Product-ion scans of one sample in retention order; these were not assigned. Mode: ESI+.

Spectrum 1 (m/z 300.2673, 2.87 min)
> (101.0776,84)
> (107.0275,78)
> (123.1110,71)
> (129.0507,78)
> (135.0745,71)
> (140.1387,145)
> (141.1439,73)
> (166.9601,79)
> (167.1041,96)
> (209.1395,133)
> (231.9162,101)
> (239.2258,83)
> (249.8914,98)
> (259.1531,73)
> (259.9194,84)
> (264.8810,79)
> (298.3074,86)
> (300.2686,999)

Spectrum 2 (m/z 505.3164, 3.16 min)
> (81.0695,40)
> (141.0091,38)
> (171.0506,38)
> (175.0484,42)
> (312.2508,42)
> (322.9299,40)
> (323.8856,38)
> (337.8881,38)
> (343.3463,43)
> (380.8381,46)
> (393.8499,38)
> (414.7780,46)
> (419.3872,47)
> (438.1817,39)
> (463.8128,42)
> (467.1640,46)
> (503.3079,43)
> (505.3169,999)

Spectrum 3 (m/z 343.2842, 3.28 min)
> (141.9727,65)
> (183.1746,67)
> (185.0027,67)
> (189.8855,84)
> (199.2095,87)
> (206.8947,81)
> (232.8385,84)
> (236.0901,67)
> (240.2233,999)
> (241.2234,123)
> (245.0636,115)
> (272.0780,76)
> (275.0076,87)
> (302.8794,89)
> (313.2011,90)
> (317.9067,84)
> (318.9971,71)
> (343.2811,157)

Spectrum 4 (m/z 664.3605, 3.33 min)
> (303.1150,73)
> (323.1016,83)
> (345.2112,71)
> (365.9136,80)
> (374.1446,82)
> (418.8005,76)
> (431.8484,92)
> (437.0379,67)
> (437.1778,999)
> (437.9746,82)
> (438.1831,287)
> (438.2620,77)
> (439.1807,104)
> (439.2292,64)
> (523.8890,70)
> (526.7766,69)
> (537.2614,73)
> (587.7557,74)

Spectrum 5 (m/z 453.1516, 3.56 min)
> (266.8410,65)
> (291.0068,72)
> (314.8729,57)
> (323.2176,54)
> (346.7401,59)
> (374.4488,56)
> (386.9407,56)
> (415.0171,73)
> (415.8284,56)
> (416.8152,54)
> (423.4688,75)
> (431.8236,65)
> (433.1481,53)
> (443.8419,82)
> (445.3527,60)
> (450.2296,75)
> (450.8676,66)
> (453.1506,999)

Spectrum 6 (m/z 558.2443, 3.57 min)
> (146.1118,55)
> (178.8448,33)
> (238.0299,27)
> (257.3013,32)
> (408.8047,26)
> (413.9191,30)
> (414.8509,33)
> (434.8705,30)
> (437.1772,999)
> (437.3943,32)
> (438.1825,363)
> (439.1840,122)
> (440.1915,34)
> (450.9690,43)
> (478.4675,28)
> (483.8854,32)
> (527.2654,31)
> (530.2126,38)

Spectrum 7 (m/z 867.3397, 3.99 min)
> (358.8968,26)
> (405.4596,23)
> (421.0272,25)
> (423.0511,22)
> (437.1799,28)
> (438.1828,22)
> (441.5053,23)
> (452.1404,22)
> (453.0641,22)
> (453.1517,999)
> (453.2465,26)
> (454.1563,447)
> (455.1520,171)
> (456.1514,45)
> (457.1382,51)
> (630.3883,30)
> (710.5391,26)
> (828.5988,23)

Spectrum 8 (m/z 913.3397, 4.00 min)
> (185.0035,81)
> (251.0533,100)
> (253.3072,87)
> (305.0620,94)
> (365.0770,133)
> (366.0811,81)
> (414.7901,84)
> (426.5049,87)
> (434.1676,96)
> (434.6778,94)
> (437.1730,140)
> (453.1415,222)
> (471.1507,181)
> (472.1486,108)
> (499.1454,999)
> (500.1521,358)
> (505.1681,112)
> (867.3035,116)

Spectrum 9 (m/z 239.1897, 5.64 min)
> (95.0318,97)
> (122.0467,64)
> (123.0514,77)
> (128.9435,83)
> (143.9334,57)
> (173.9941,72)
> (176.7986,83)
> (187.1311,75)
> (197.9417,69)
> (203.0764,61)
> (204.0930,62)
> (205.0894,61)
> (205.9939,67)
> (206.0882,69)
> (207.0235,110)
> (231.0985,77)
> (236.0014,62)
> (239.1906,999)

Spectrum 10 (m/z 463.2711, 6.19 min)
> (167.0012,637)
> (179.0098,666)
> (199.1195,811)
> (247.1993,709)
> (338.8839,666)
> (349.1271,680)
> (350.8510,738)
> (352.1309,724)
> (374.2215,796)
> (385.3489,666)
> (391.3693,796)
> (408.4265,753)
> (413.8664,666)
> (422.8300,724)
> (427.8088,709)
> (433.7737,666)
> (445.4366,825)
> (460.2488,999)

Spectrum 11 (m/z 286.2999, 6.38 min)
> (83.8655,65)
> (133.9805,90)
> (173.0529,62)
> (187.0685,69)
> (192.0362,68)
> (210.9826,68)
> (229.9412,63)
> (232.9690,66)
> (250.8582,62)
> (259.9065,78)
> (261.9057,63)
> (263.9165,68)
> (268.0485,69)
> (274.9052,84)
> (282.9121,78)
> (284.1573,91)
> (284.2844,189)
> (286.2993,999)

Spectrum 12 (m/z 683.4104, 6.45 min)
> (184.0942,83)
> (259.1114,79)
> (267.1727,91)
> (419.1593,85)
> (420.1455,103)
> (465.0026,95)
> (474.3580,87)
> (475.7808,99)
> (479.7874,93)
> (505.3112,91)
> (508.2504,87)
> (513.3196,87)
> (567.6650,97)
> (597.3091,83)
> (601.6754,79)
> (646.9507,83)
> (652.6989,81)
> (683.4111,999)

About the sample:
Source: Staphylococcus aureus
Instrument: maXis
Preparation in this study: Ethyl acetate extraction of cultures; LC-MS on a maXis qTOF instrument.
Genotype: agrC mutant (S. aureus)
Extract: ethyl acetate
Treatment: monoculture
Title: Extractions of P. aeruginosa CF and S. aureus JE2 interactions
